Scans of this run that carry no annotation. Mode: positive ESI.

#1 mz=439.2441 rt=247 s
(70.0600, 8%);(84.0391, 12%);(84.0765, 19%);(86.0914, 39%);(116.0669, 14%);(120.0779, 63%);(129.1003, 10%);(136.0720, 12%);(141.1000, 14%);(147.1094, 15%);(156.0986, 16%);(181.0602, 8%);(198.0856, 14%);(201.1226, 100%);(225.0972, 14%);(226.0814, 12%);(233.1686, 9%);(234.1237, 20%);(243.1080, 28%);(260.1978, 21%);(262.1144, 13%);(345.1617, 8%)

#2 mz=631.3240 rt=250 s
(86.0916, 10%);(130.0614, 6%);(132.0783, 6%);(132.1010, 6%);(143.1143, 5%);(159.0888, 25%);(170.0590, 10%);(187.0861, 20%);(200.1414, 10%);(201.1223, 10%);(202.0811, 8%);(219.1357, 13%);(227.1545, 12%);(229.1564, 6%);(255.1492, 21%);(272.1760, 100%);(273.1805, 17%);(283.1429, 7%);(315.1663, 12%);(333.1737, 6%);(340.1693, 7%);(446.2630, 7%)

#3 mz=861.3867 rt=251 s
(70.0598, 16%);(84.0399, 5%);(86.0918, 26%);(112.0838, 13%);(113.0667, 5%);(115.0843, 8%);(120.0771, 24%);(130.0626, 15%);(136.0737, 28%);(141.1001, 9%);(159.0898, 38%);(170.0585, 4%);(850.1238, 6%);(850.6347, 5%);(850.8795, 4%);(854.1370, 6%);(854.3873, 6%);(854.6398, 5%);(856.6291, 6%);(856.8834, 5%);(857.1261, 6%);(861.3859, 100%)

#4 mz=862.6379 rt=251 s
(70.0600, 9%);(86.0919, 18%);(112.0834, 9%);(115.0822, 5%);(120.0778, 19%);(130.0627, 10%);(136.0732, 22%);(141.1001, 7%);(159.0901, 30%);(849.8824, 5%);(850.6318, 6%);(850.8837, 5%);(854.1381, 5%);(854.3928, 6%);(854.6412, 6%);(854.8900, 4%);(856.8799, 6%);(857.1300, 5%);(857.3790, 5%);(860.8859, 57%);(861.1347, 100%);(862.6403, 7%)

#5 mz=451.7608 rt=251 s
(70.0598, 9%);(86.0917, 37%);(120.0779, 11%);(128.1030, 13%);(157.0985, 7%);(173.1275, 100%);(174.1294, 18%);(185.1000, 20%);(194.1273, 8%);(195.1129, 14%);(201.1212, 7%);(209.1403, 6%);(237.1346, 22%);(238.1382, 6%);(254.1608, 34%);(259.1561, 8%);(302.1717, 12%);(373.2337, 15%);(384.2069, 15%);(401.2322, 19%);(402.2310, 7%);(449.2400, 7%)

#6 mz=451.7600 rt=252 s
(70.0599, 14%);(86.0917, 32%);(113.0673, 7%);(118.0839, 5%);(120.0771, 8%);(128.1039, 9%);(157.0941, 6%);(173.1271, 100%);(174.1287, 15%);(185.1013, 15%);(195.1114, 9%);(205.1186, 5%);(212.1393, 6%);(237.1339, 27%);(254.1607, 41%);(255.1645, 6%);(259.1559, 7%);(302.1719, 9%);(373.2353, 14%);(374.2368, 5%);(384.2040, 5%);(401.2276, 13%)

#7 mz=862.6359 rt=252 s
(70.0604, 14%);(86.0919, 19%);(112.0834, 10%);(115.0846, 7%);(120.0773, 22%);(130.0629, 11%);(136.0733, 33%);(141.0994, 8%);(159.0900, 35%);(160.0943, 4%);(850.1340, 4%);(850.3818, 8%);(850.8788, 5%);(854.1411, 5%);(854.3871, 9%);(854.6414, 6%);(855.1245, 4%);(856.6268, 4%);(856.8790, 5%);(860.8850, 55%);(861.1339, 100%);(862.6339, 9%)

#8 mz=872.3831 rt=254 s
(70.0596, 27%);(86.0919, 32%);(88.0344, 10%);(112.0837, 27%);(115.0822, 11%);(120.0769, 41%);(130.0612, 28%);(136.0720, 53%);(141.1008, 9%);(159.0892, 71%);(170.0616, 9%);(191.1175, 10%);(843.1322, 15%);(843.3725, 24%);(843.6137, 15%);(843.8706, 12%);(844.1293, 10%);(861.3833, 13%);(865.6326, 8%);(867.8854, 17%);(870.3801, 10%);(872.3779, 100%)

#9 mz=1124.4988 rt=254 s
(70.0610, 12%);(84.0364, 10%);(159.0878, 16%);(783.4348, 7%);(843.1330, 9%);(1099.5181, 8%);(1103.5031, 8%);(1109.4880, 14%);(1109.8123, 12%);(1110.1627, 16%);(1110.5172, 10%);(1111.1567, 8%);(1111.4609, 9%);(1113.1709, 10%);(1118.1512, 17%);(1118.4824, 26%);(1118.8037, 17%);(1119.1559, 22%);(1119.5034, 17%);(1119.8273, 12%);(1124.4980, 100%)

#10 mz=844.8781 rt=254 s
(70.0600, 10%);(86.0921, 22%);(112.0831, 10%);(115.0822, 5%);(120.0775, 24%);(130.0617, 9%);(136.0726, 21%);(141.0991, 7%);(159.0893, 31%);(160.0913, 4%);(832.1299, 4%);(832.3725, 6%);(832.6229, 6%);(832.8710, 5%);(833.1266, 4%);(836.3745, 7%);(836.6238, 6%);(839.3706, 5%);(839.6243, 4%);(843.1266, 61%);(843.3761, 100%);(844.8781, 7%)

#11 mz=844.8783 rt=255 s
(70.0597, 11%);(86.0920, 17%);(112.0836, 7%);(120.0774, 22%);(130.0618, 9%);(132.0785, 4%);(136.0728, 20%);(141.1004, 7%);(159.0900, 28%);(832.3702, 7%);(832.6199, 7%);(832.8677, 4%);(833.1200, 6%);(836.3724, 6%);(836.6247, 5%);(836.8763, 6%);(838.8696, 4%);(839.1207, 7%);(839.3657, 4%);(843.1248, 59%);(843.3751, 100%);(844.8782, 8%)

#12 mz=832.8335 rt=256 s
(70.0626, 5%);(86.0932, 10%);(136.0688, 5%);(155.0849, 4%);(229.1532, 100%);(230.1569, 15%);(312.1582, 9%);(355.1356, 4%);(360.1137, 5%);(409.1732, 7%);(412.1848, 5%);(425.1366, 5%);(442.1552, 17%);(455.1797, 17%);(541.2260, 16%);(584.2050, 5%);(639.1984, 6%);(640.2798, 5%);(653.2448, 4%);(656.2543, 7%);(699.2404, 9%);(700.2578, 4%)

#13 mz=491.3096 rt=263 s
(70.0596, 30%);(86.0919, 100%);(102.0509, 27%);(112.0833, 19%);(120.0764, 18%);(155.0784, 33%);(183.1470, 23%);(203.1383, 21%);(215.1367, 17%);(225.1705, 75%);(253.1638, 34%);(256.1299, 22%);(270.1906, 24%);(284.1246, 48%);(338.2567, 14%);(355.2833, 38%);(366.2496, 24%);(383.2790, 55%);(451.3359, 16%);(468.3691, 50%);(469.3720, 23%);(479.3432, 17%)

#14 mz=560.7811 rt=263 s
(72.0761, 10%);(84.0399, 8%);(86.0925, 14%);(132.0980, 12%);(136.0721, 15%);(178.0851, 9%);(183.1092, 6%);(213.0849, 31%);(215.1385, 8%);(223.1069, 100%);(224.1116, 9%);(231.1690, 12%);(251.1013, 48%);(252.1062, 8%);(270.1092, 18%);(287.1354, 31%);(288.1408, 7%);(370.1730, 7%);(380.1468, 28%);(381.1484, 9%);(398.1689, 30%);(399.1677, 7%)

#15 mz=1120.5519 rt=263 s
(251.1012, 14%);(287.1343, 7%);(380.1467, 35%);(381.1507, 9%);(398.1684, 31%);(469.2390, 6%);(493.2307, 11%);(497.2354, 27%);(498.2474, 6%);(511.2483, 5%);(610.3169, 8%);(611.3083, 11%);(628.3311, 100%);(629.3336, 28%);(630.3373, 9%);(741.4182, 14%);(742.4261, 5%);(890.3871, 10%);(891.3951, 5%);(989.4609, 8%);(990.4492, 6%);(1120.5532, 18%)

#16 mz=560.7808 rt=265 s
(70.0594, 17%);(72.0754, 13%);(84.0396, 8%);(86.0916, 37%);(102.0502, 12%);(120.0763, 10%);(129.0995, 10%);(132.0988, 9%);(136.0722, 15%);(178.0843, 12%);(185.0914, 9%);(213.0869, 24%);(223.1072, 100%);(224.1129, 15%);(242.1487, 9%);(251.1003, 28%);(252.1050, 9%);(270.1097, 18%);(287.1353, 25%);(370.1696, 11%);(380.1494, 37%);(398.1678, 30%)

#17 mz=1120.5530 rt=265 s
(223.1077, 7%);(251.1024, 16%);(380.1474, 39%);(381.1523, 11%);(398.1674, 42%);(399.1695, 7%);(469.2436, 6%);(493.2281, 16%);(497.2369, 42%);(498.2429, 8%);(610.3218, 11%);(611.3115, 7%);(612.3106, 5%);(628.3311, 100%);(629.3313, 38%);(630.3354, 7%);(741.4142, 19%);(742.4172, 9%);(890.3853, 19%);(891.4006, 6%);(989.4567, 15%);(1120.5521, 23%)

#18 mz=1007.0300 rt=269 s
(226.1203, 10%);(263.1390, 18%);(264.1404, 5%);(268.1360, 6%);(323.1712, 8%);(389.1863, 6%);(497.2414, 5%);(585.3061, 24%);(586.3058, 12%);(664.8652, 11%);(700.8892, 6%);(714.8787, 12%);(740.9174, 5%);(811.4496, 10%);(861.4163, 7%);(861.4681, 10%);(861.9534, 6%);(862.4579, 6%);(875.4525, 7%);(876.4768, 5%);(932.9883, 7%);(1007.0268, 100%)

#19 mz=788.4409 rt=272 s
(86.0928, 7%);(102.0533, 6%);(145.0942, 14%);(173.0906, 49%);(174.0927, 6%);(199.1772, 7%);(215.1371, 16%);(227.1727, 7%);(243.1326, 28%);(244.1402, 10%);(302.1367, 100%);(303.1403, 21%);(314.1758, 7%);(315.1759, 6%);(344.1871, 6%);(356.2061, 6%);(374.2264, 11%);(387.2228, 7%);(397.2051, 8%);(415.2210, 33%);(528.3015, 12%);(788.4371, 6%)

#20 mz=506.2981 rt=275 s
(70.0610, 5%);(86.0922, 49%);(110.0662, 5%);(120.0789, 10%);(138.0928, 6%);(141.0981, 22%);(155.1157, 24%);(166.0855, 6%);(183.1137, 14%);(200.1380, 100%);(201.1415, 10%);(211.1042, 4%);(227.1750, 4%);(228.1338, 23%);(229.1384, 5%);(265.1031, 5%);(282.1836, 9%)

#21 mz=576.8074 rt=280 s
(84.0769, 22%);(86.0917, 37%);(110.0686, 7%);(112.0835, 7%);(120.0779, 100%);(121.0816, 8%);(129.0991, 24%);(132.0754, 9%);(159.0901, 35%);(160.0906, 7%);(170.0558, 7%);(187.0891, 6%);(195.1096, 7%);(219.1492, 29%);(220.1498, 10%);(230.0778, 24%);(244.1657, 15%);(247.1436, 6%);(283.1418, 8%);(329.1478, 9%);(451.2307, 9%);(565.3184, 10%)

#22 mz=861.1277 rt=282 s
(70.0604, 24%);(73.9986, 9%);(84.0402, 18%);(86.0911, 67%);(95.0535, 8%);(112.0839, 28%);(115.0815, 11%);(120.0776, 49%);(130.0621, 22%);(132.0779, 18%);(136.0727, 91%);(137.0756, 9%);(141.0995, 32%);(159.0903, 100%);(160.0929, 11%);(169.0938, 10%);(170.0616, 12%);(191.1175, 16%);(225.1721, 8%);(850.3780, 9%);(853.6176, 8%);(861.1271, 58%)

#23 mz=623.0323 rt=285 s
(269.9338, 16%);(274.9343, 16%);(291.9344, 17%);(351.9591, 14%);(393.9691, 17%);(413.9731, 20%);(415.9713, 22%);(455.9909, 59%);(475.9904, 35%);(477.9889, 44%);(478.9840, 16%);(540.0054, 100%);(558.0161, 49%);(623.0325, 98%)

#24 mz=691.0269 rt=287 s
(86.0918, 11%);(104.0492, 20%);(110.0687, 8%);(129.0638, 6%);(129.0992, 10%);(130.0599, 6%);(132.0776, 8%);(159.0580, 5%);(159.0900, 100%);(212.1068, 6%);(240.0974, 36%);(241.1018, 6%);(290.1309, 14%);(295.1475, 7%);(301.1542, 26%);(302.1570, 7%);(318.1269, 9%);(318.1838, 13%);(371.1378, 17%);(529.2205, 6%);(557.2195, 16%);(558.2195, 6%)

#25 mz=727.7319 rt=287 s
(86.0920, 28%);(101.0656, 9%);(120.0776, 32%);(129.0995, 6%);(136.0729, 21%);(142.1194, 5%);(143.1158, 10%);(173.0529, 5%);(187.1429, 100%);(188.1461, 13%);(215.1378, 18%);(230.0772, 20%);(233.1277, 5%);(261.1239, 6%);(262.1150, 5%);(277.1566, 5%);(293.1145, 7%);(330.1675, 5%);(349.1499, 13%);(377.1438, 19%);(389.2200, 7%);(484.3248, 5%)

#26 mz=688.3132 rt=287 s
(86.0913, 5%);(104.0483, 25%);(129.0610, 7%);(130.0639, 5%);(132.0799, 15%);(159.0891, 100%);(160.0920, 14%);(187.0883, 11%);(212.1020, 9%);(240.0962, 35%);(290.1345, 15%);(291.1376, 5%);(301.1549, 40%);(302.1594, 12%);(318.1274, 14%);(318.1802, 24%);(319.1899, 6%);(343.1428, 5%);(371.1407, 16%);(529.2285, 12%);(557.2162, 9%);(558.2250, 7%)

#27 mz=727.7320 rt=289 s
(70.0599, 10%);(86.0916, 39%);(101.0668, 12%);(120.0776, 35%);(129.0997, 11%);(136.0729, 18%);(143.1158, 9%);(187.1424, 100%);(188.1462, 11%);(203.0654, 12%);(215.1383, 15%);(229.1555, 16%);(230.0761, 18%);(261.1270, 10%);(265.1183, 8%);(293.1131, 11%);(316.1506, 14%);(349.1483, 9%);(377.1467, 20%);(425.7735, 9%);(426.2822, 8%);(523.3237, 15%)

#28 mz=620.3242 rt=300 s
(72.0747, 17%);(120.0780, 29%);(207.1124, 61%);(208.1194, 15%);(331.9468, 14%);(393.9682, 19%);(413.9799, 22%);(415.9710, 25%);(476.0012, 33%);(477.9922, 39%);(540.0076, 100%);(558.0178, 55%)

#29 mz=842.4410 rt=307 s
(86.0913, 17%);(120.0771, 60%);(121.0815, 6%);(129.0984, 9%);(165.1002, 41%);(166.0868, 7%);(185.0914, 7%);(216.0964, 6%);(242.1497, 7%);(248.1385, 6%);(259.1071, 22%);(261.1616, 7%);(276.1350, 100%);(277.1388, 18%);(279.1738, 6%);(292.1300, 6%);(364.1442, 6%);(370.1755, 12%);(372.1886, 8%);(389.2190, 22%);(498.2635, 6%);(613.2995, 7%)

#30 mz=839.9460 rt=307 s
(86.0910, 12%);(103.0502, 4%);(120.0775, 64%);(129.1005, 8%);(165.1006, 44%);(166.0850, 7%);(233.1632, 5%);(242.0793, 5%);(248.1362, 11%);(259.1073, 19%);(261.1567, 5%);(276.1342, 100%);(277.1412, 14%);(279.1703, 9%);(370.1727, 10%);(372.1857, 8%);(389.2183, 22%);(390.2219, 8%);(429.2090, 5%);(498.2638, 6%);(613.2917, 8%);(726.3809, 5%)

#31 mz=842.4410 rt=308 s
(70.0603, 7%);(86.0915, 13%);(120.0778, 75%);(165.0999, 57%);(166.1048, 12%);(197.1278, 9%);(233.1637, 11%);(240.1356, 7%);(248.1404, 17%);(259.1086, 16%);(259.1393, 12%);(276.1342, 100%);(277.1333, 7%);(318.1453, 8%);(370.1760, 16%);(389.2171, 25%);(499.2786, 7%);(516.2479, 8%);(595.2916, 12%);(613.2928, 9%);(726.3797, 10%);(839.4545, 8%)

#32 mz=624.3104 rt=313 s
(185.1654, 4%);(393.9702, 4%);(455.9868, 4%);(475.9929, 5%);(477.9895, 8%);(540.0072, 14%);(558.0150, 8%);(559.0200, 3%);(622.0287, 100%)

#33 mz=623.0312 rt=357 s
(86.0917, 18%);(137.0582, 13%);(323.1471, 20%);(393.9737, 18%);(413.9830, 21%);(416.9612, 15%);(455.9836, 24%);(475.9936, 29%);(477.9981, 34%);(540.0078, 100%);(541.0149, 13%);(558.0188, 44%);(623.0297, 83%)

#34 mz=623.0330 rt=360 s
(193.0803, 15%);(197.0761, 19%);(311.9552, 15%);(319.1901, 19%);(323.1487, 18%);(331.9539, 20%);(352.9387, 16%);(393.9659, 27%);(415.9792, 16%);(455.9951, 22%);(475.9902, 21%);(477.9854, 36%);(540.0057, 93%);(558.0171, 65%);(623.0317, 100%)

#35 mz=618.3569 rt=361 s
(72.0754, 49%);(86.0918, 95%);(120.0798, 43%);(175.0824, 24%);(185.1626, 22%);(228.1361, 29%);(231.1692, 35%);(234.1233, 57%);(258.1097, 23%);(279.1452, 26%);(331.9555, 36%);(388.1508, 23%);(390.1767, 28%);(393.9705, 24%);(415.1607, 27%);(415.9740, 34%);(475.9949, 29%);(477.9891, 64%);(502.1971, 31%);(519.2191, 44%);(540.0028, 100%);(558.0114, 41%)

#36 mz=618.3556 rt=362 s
(86.0907, 39%);(120.0763, 21%);(129.1008, 21%);(132.0995, 20%);(181.0823, 17%);(234.1211, 18%);(287.9428, 15%);(333.9561, 14%);(393.9712, 33%);(405.1631, 20%);(413.9833, 16%);(415.9766, 24%);(475.9960, 44%);(477.9876, 46%);(519.2112, 22%);(540.0078, 100%);(541.0034, 17%);(558.0175, 59%)

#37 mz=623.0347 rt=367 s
(179.1001, 15%);(186.9671, 14%);(216.0865, 14%);(265.1418, 16%);(289.9479, 14%);(331.9566, 16%);(393.9631, 14%);(415.9758, 34%);(455.9867, 13%);(475.9877, 20%);(477.9817, 35%);(540.0056, 100%);(541.0001, 21%);(541.0368, 14%);(558.0182, 33%);(623.0355, 78%)

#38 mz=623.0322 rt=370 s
(137.0541, 16%);(289.9410, 10%);(329.9557, 10%);(351.9607, 10%);(393.9702, 24%);(413.9845, 12%);(415.9757, 12%);(455.9800, 11%);(475.9927, 25%);(477.9911, 31%);(479.0064, 14%);(540.0066, 100%);(558.0121, 47%);(623.0322, 69%)

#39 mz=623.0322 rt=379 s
(129.1033, 11%);(193.0847, 13%);(206.9994, 13%);(289.9431, 16%);(309.1572, 10%);(309.9511, 10%);(331.9532, 10%);(333.9448, 11%);(349.9632, 19%);(351.9605, 17%);(381.1892, 10%);(391.9811, 11%);(393.9717, 29%);(413.9772, 20%);(455.9884, 16%);(457.9918, 10%);(475.9944, 30%);(477.9962, 51%);(540.0092, 81%);(541.0173, 16%);(558.0213, 39%);(623.0333, 100%)

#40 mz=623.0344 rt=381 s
(237.1079, 13%);(295.1546, 11%);(337.1637, 10%);(373.9633, 12%);(413.9838, 11%);(475.9931, 13%);(477.9912, 45%);(540.0088, 87%);(541.0078, 16%);(558.0174, 36%);(623.0364, 100%)

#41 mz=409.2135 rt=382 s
(123.0406, 7%);(123.0743, 5%);(164.1050, 12%);(172.0381, 100%);(173.0433, 12%);(181.0805, 8%);(182.1176, 5%);(189.0731, 6%);(190.0497, 49%);(191.0571, 9%);(221.1115, 5%);(335.1385, 21%);(336.1470, 9%);(353.1502, 19%)

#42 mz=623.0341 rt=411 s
(291.9415, 15%);(329.1541, 14%);(391.9797, 14%);(393.9680, 40%);(413.9737, 32%);(437.2014, 22%);(455.9859, 17%);(477.9871, 42%);(540.0077, 100%);(541.0079, 26%);(558.0243, 27%);(623.0308, 95%)

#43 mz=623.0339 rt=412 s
(209.0773, 15%);(221.1096, 15%);(283.1158, 18%);(292.9211, 14%);(307.1578, 15%);(331.9590, 16%);(351.9568, 14%);(393.9666, 22%);(413.9805, 26%);(437.1956, 41%);(455.9871, 23%);(475.9962, 20%);(477.9965, 42%);(540.0080, 100%);(558.0153, 39%);(623.0294, 74%)

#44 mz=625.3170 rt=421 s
(137.0551, 3%);(351.1772, 3%);(353.1569, 4%);(393.9686, 5%);(415.9796, 4%);(475.9950, 3%);(477.9884, 9%);(540.0061, 14%);(558.0223, 9%);(622.0312, 100%);(623.0306, 19%)

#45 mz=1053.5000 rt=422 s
(102.0514, 20%);(126.0524, 17%);(243.1347, 24%);(255.0977, 100%);(273.1074, 72%);(326.1706, 19%);(358.1991, 23%);(386.1941, 91%);(425.2107, 15%);(512.2445, 38%);(515.2374, 57%);(598.2729, 64%);(599.2762, 19%);(616.2820, 37%);(659.3129, 42%);(669.3111, 76%);(670.3096, 31%);(687.3212, 26%);(758.3922, 19%);(873.4114, 23%);(875.3812, 32%);(986.4893, 21%)

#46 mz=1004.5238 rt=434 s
(84.0404, 23%);(101.0675, 62%);(120.0756, 16%);(136.0735, 100%);(187.1424, 86%);(188.1471, 15%);(215.1390, 50%);(232.1642, 12%);(242.1503, 24%);(267.1158, 31%);(283.1300, 35%);(284.1255, 45%);(288.1410, 13%);(295.1128, 25%);(343.1989, 51%);(344.2001, 12%);(414.1736, 12%);(419.1907, 17%);(447.1882, 55%);(448.1934, 15%);(560.2633, 13%);(888.4825, 16%)

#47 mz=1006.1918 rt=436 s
(84.0395, 12%);(84.0772, 11%);(101.0669, 69%);(120.0775, 17%);(136.0723, 81%);(155.0785, 14%);(187.1423, 100%);(215.1386, 46%);(265.1162, 15%);(267.1189, 17%);(283.1294, 50%);(284.1238, 32%);(343.1987, 46%);(344.1981, 10%);(395.1561, 14%);(396.1595, 14%);(419.1958, 17%);(447.1859, 20%);(448.1890, 13%);(532.2795, 15%);(643.3094, 12%);(661.3205, 10%)

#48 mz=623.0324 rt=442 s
(165.0469, 15%);(207.0950, 16%);(269.9396, 22%);(329.9653, 16%);(331.9559, 16%);(361.2772, 22%);(393.9642, 18%);(415.9708, 20%);(477.9903, 40%);(540.0060, 100%);(558.0137, 44%);(623.0352, 82%)

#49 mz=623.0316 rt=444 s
(123.0361, 21%);(193.0827, 15%);(223.0926, 24%);(237.1077, 23%);(249.1134, 15%);(267.1209, 18%);(289.9427, 19%);(351.1411, 18%);(393.9709, 23%);(455.9895, 24%);(475.9956, 34%);(477.9911, 51%);(540.0038, 80%);(558.0287, 35%);(623.0300, 100%)

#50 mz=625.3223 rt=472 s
(121.1004, 4%);(123.0402, 5%);(137.0554, 11%);(163.0729, 4%);(181.0821, 4%);(209.0776, 5%);(249.1118, 4%);(251.1266, 5%);(255.1223, 5%);(265.1091, 4%);(289.9420, 5%);(307.1524, 8%);(331.9607, 4%);(335.1810, 5%);(476.0000, 4%);(477.9944, 6%);(540.0114, 11%);(558.0144, 7%);(622.0297, 100%);(623.0308, 26%)

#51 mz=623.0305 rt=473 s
(97.0613, 20%);(123.0355, 24%);(137.0548, 28%);(179.0638, 15%);(181.0792, 17%);(277.1409, 21%);(309.1308, 17%);(311.1481, 17%);(329.1202, 15%);(339.1443, 15%);(367.1970, 14%);(377.2627, 18%);(393.9746, 24%);(415.9722, 28%);(416.9723, 15%);(455.9915, 34%);(476.0022, 24%);(477.9949, 27%);(540.0095, 100%);(557.9731, 16%);(558.0198, 38%);(623.0331, 97%)

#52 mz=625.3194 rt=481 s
(123.0389, 17%);(131.0695, 5%);(137.0550, 17%);(181.0819, 7%);(197.0762, 7%);(225.0850, 8%);(237.1145, 6%);(255.1216, 8%);(291.9351, 5%);(321.1715, 7%);(333.9500, 6%);(363.1787, 6%);(393.9685, 8%);(413.9788, 10%);(415.9762, 6%);(475.9992, 6%);(477.9861, 9%);(540.0048, 19%);(540.9991, 7%);(558.0176, 13%);(622.0312, 100%);(623.0323, 30%)

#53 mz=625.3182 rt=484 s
(123.0405, 10%);(137.0544, 9%);(177.0899, 6%);(181.0825, 6%);(193.0628, 6%);(195.1007, 5%);(209.0806, 7%);(237.1101, 6%);(267.1159, 5%);(295.1537, 6%);(324.1478, 5%);(325.1453, 5%);(383.2031, 4%);(393.9705, 8%);(455.9826, 6%);(475.9889, 5%);(477.9905, 7%);(540.0070, 13%);(558.0163, 8%);(622.0297, 100%);(623.0328, 33%);(623.3322, 5%)

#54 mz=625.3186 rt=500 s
(137.0555, 5%);(193.0797, 5%);(237.1062, 6%);(253.1081, 5%);(255.1180, 11%);(265.1038, 5%);(309.1294, 8%);(309.1727, 6%);(325.1138, 5%);(381.1832, 5%);(393.9733, 9%);(455.9867, 5%);(475.9967, 5%);(477.9920, 12%);(540.0057, 23%);(558.0148, 9%);(622.0283, 100%);(623.0328, 19%)

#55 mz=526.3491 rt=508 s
(70.0594, 4%);(88.0357, 13%);(88.0711, 63%);(89.0382, 4%);(98.9783, 11%);(104.1033, 7%);(106.0462, 8%);(106.0812, 6%);(109.0981, 4%);(123.0404, 4%);(124.9958, 5%);(155.0086, 7%);(173.0182, 7%);(184.0723, 29%);(323.1510, 4%);(341.3066, 100%);(342.3102, 30%);(343.3156, 3%);(354.3034, 10%);(355.3060, 4%);(465.2398, 5%);(524.3844, 5%)

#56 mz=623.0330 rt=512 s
(123.0384, 39%);(137.0535, 26%);(193.0825, 23%);(197.0779, 30%);(209.0782, 21%);(223.0914, 24%);(279.1239, 21%);(305.1759, 23%);(317.2011, 20%);(475.9862, 36%);(477.9934, 39%);(540.0069, 99%);(558.0138, 37%);(623.0308, 100%)

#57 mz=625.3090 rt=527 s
(123.0354, 7%);(125.0196, 5%);(137.0524, 9%);(139.0744, 6%);(181.0803, 6%);(193.0820, 8%);(235.1308, 6%);(255.1234, 7%);(267.1201, 8%);(279.1646, 6%);(281.0932, 6%);(309.9548, 7%);(323.1461, 7%);(352.9435, 7%);(353.1513, 5%);(393.9756, 6%);(413.9771, 7%);(477.9858, 11%);(540.0048, 18%);(558.0192, 10%);(622.0293, 100%);(623.0346, 29%)

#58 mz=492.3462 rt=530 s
(95.0815, 8%);(98.9799, 9%);(99.0421, 5%);(123.0779, 5%);(320.3341, 100%);(321.3323, 23%);(338.3416, 26%);(418.3134, 6%);(492.3493, 8%)

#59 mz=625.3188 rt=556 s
(123.0379, 22%);(137.0551, 11%);(165.0528, 6%);(181.0844, 7%);(193.0829, 8%);(197.0802, 10%);(209.0834, 5%);(211.0954, 6%);(237.1089, 6%);(265.1448, 6%);(295.1463, 6%);(307.1538, 7%);(311.1435, 8%);(323.1529, 6%);(393.9786, 7%);(455.9896, 9%);(475.9947, 11%);(477.9891, 7%);(540.0045, 23%);(558.0229, 6%);(622.0309, 100%);(623.0273, 22%)

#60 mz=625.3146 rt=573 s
(121.0580, 9%);(123.0375, 16%);(137.0560, 8%);(181.0806, 11%);(193.0798, 10%);(197.0822, 6%);(209.0760, 7%);(253.1356, 6%);(255.1212, 8%);(267.1228, 6%);(313.1638, 7%);(325.1694, 9%);(337.1635, 6%);(393.9729, 8%);(455.9878, 7%);(476.0028, 7%);(477.9899, 7%);(540.0105, 15%);(541.0148, 6%);(558.0225, 7%);(622.0305, 100%);(623.0342, 16%)

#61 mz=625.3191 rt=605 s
(123.0375, 20%);(137.0565, 11%);(193.0834, 11%);(207.0947, 10%);(209.0779, 9%);(238.1149, 6%);(279.1208, 7%);(307.1552, 8%);(321.1647, 6%);(323.1443, 7%);(337.1566, 7%);(339.1386, 9%);(341.1581, 8%);(351.1784, 6%);(381.1921, 7%);(383.2105, 7%);(393.9618, 7%);(477.9844, 8%);(540.0020, 15%);(558.0164, 10%);(622.0311, 100%);(623.0327, 23%)

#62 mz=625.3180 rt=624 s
(123.0382, 27%);(123.0762, 6%);(137.0562, 14%);(181.0837, 6%);(193.0845, 9%);(195.0972, 7%);(197.0761, 10%);(205.0812, 7%);(209.0757, 8%);(251.1217, 8%);(263.1219, 6%);(295.1134, 8%);(309.1359, 7%);(309.1690, 9%);(311.1400, 7%);(329.1650, 8%);(475.9962, 13%);(540.0059, 18%);(558.0073, 8%);(621.9657, 8%);(622.0265, 100%);(623.0339, 10%)

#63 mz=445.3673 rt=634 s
(123.0385, 11%);(123.0759, 5%);(137.0551, 5%);(155.0665, 5%);(237.1090, 4%);(237.1414, 4%);(239.0881, 5%);(283.1113, 4%);(309.1298, 4%);(443.3506, 7%);(445.3673, 100%)

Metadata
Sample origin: Homo sapiens
Instrument: maXis
Sample: extract: ethyl acetate and methanol; material: sputum; clinical group: cystic fibrosis; method: Bruker maXis Impact II, C18 reversed-phase LC-MS/MS
Data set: Longitudinal CF Sputum Samples
Keywords: Cystic Fibrosis
